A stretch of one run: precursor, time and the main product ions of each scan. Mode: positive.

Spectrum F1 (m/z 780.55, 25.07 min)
mz,intensity
316.1462,14
340.9728,29
418.3392,31
473.3970,11
708.1617,17
713.1564,21
721.4449,100
723.2672,19
724.3124,11
762.0480,70

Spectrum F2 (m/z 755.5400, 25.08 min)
mz,intensity
252.2470,27
539.0640,25
543.3156,41
583.4500,25
695.2206,55
696.2250,100
696.7427,79
709.0674,40
736.9973,27
738.3936,40

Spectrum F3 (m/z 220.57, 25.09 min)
mz,intensity
176.1012,12
177.2122,13
178.2171,27
179.0403,26
192.1248,22
193.1774,13
202.0991,100
203.0457,73
204.0652,49
205.1890,18

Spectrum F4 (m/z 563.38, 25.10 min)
mz,intensity
440.2312,20
443.2392,21
483.1636,20
495.0732,39
502.5198,33
505.2476,28
507.2575,19
519.3605,22
545.2467,100
546.1411,46

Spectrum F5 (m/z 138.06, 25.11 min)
mz,intensity
56.0352,3
68.9594,4
95.1156,6
95.9326,100
105.0262,4
109.8811,15
110.9420,4
119.9421,37
121.0745,28

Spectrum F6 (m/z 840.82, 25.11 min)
mz,intensity
383.9949,23
396.0275,26
487.0150,43
662.3210,34
703.3260,53
716.9606,45
727.0031,50
782.2495,56
804.5711,31
822.6147,100

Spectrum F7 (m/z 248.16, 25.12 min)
mz,intensity
161.0142,13
190.1019,26
192.1031,15
204.0734,34
205.2281,17
206.0540,31
220.0734,28
230.1722,100
231.1164,27
233.2940,13

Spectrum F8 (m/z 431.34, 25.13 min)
mz,intensity
322.0320,5
362.8579,10
373.2239,4
385.2009,6
387.1976,11
389.1111,6
399.3224,4
413.1435,100
413.7126,6
414.2645,23

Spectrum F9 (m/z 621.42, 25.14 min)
mz,intensity
338.0194,30
367.3032,25
371.1144,28
373.3207,39
402.4279,27
511.1291,40
541.1769,24
550.9282,28
598.6909,32
603.1573,100

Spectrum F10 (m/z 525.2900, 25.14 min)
mz,intensity
186.8127,59
380.0890,40
382.0652,42
414.1381,45
457.3275,80
481.1435,50
490.4621,57
497.1161,71
507.1320,100
511.2062,57

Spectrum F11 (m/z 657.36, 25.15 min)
mz,intensity
346.2150,40
522.4965,56
551.1846,69
576.1135,61
595.3907,42
613.4366,100
614.1596,60
629.0032,70
638.6072,60
639.2449,87

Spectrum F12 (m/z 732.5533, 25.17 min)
mz,intensity
346.1628,95
476.3050,96
478.5792,41
498.2506,51
508.2896,45
615.7007,41
640.7428,100
659.1188,48
679.1984,43
714.3607,96

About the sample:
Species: Ircinia campana
Instrument: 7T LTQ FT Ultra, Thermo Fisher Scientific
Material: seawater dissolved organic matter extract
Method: reverse phase LC, positive ESI, FT-ICR
Treatment: inhalant reef water
Setting: near-shore hard bottom reef
Study: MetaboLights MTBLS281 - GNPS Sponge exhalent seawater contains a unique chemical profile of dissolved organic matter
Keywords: Coral reef sea water
MassIVE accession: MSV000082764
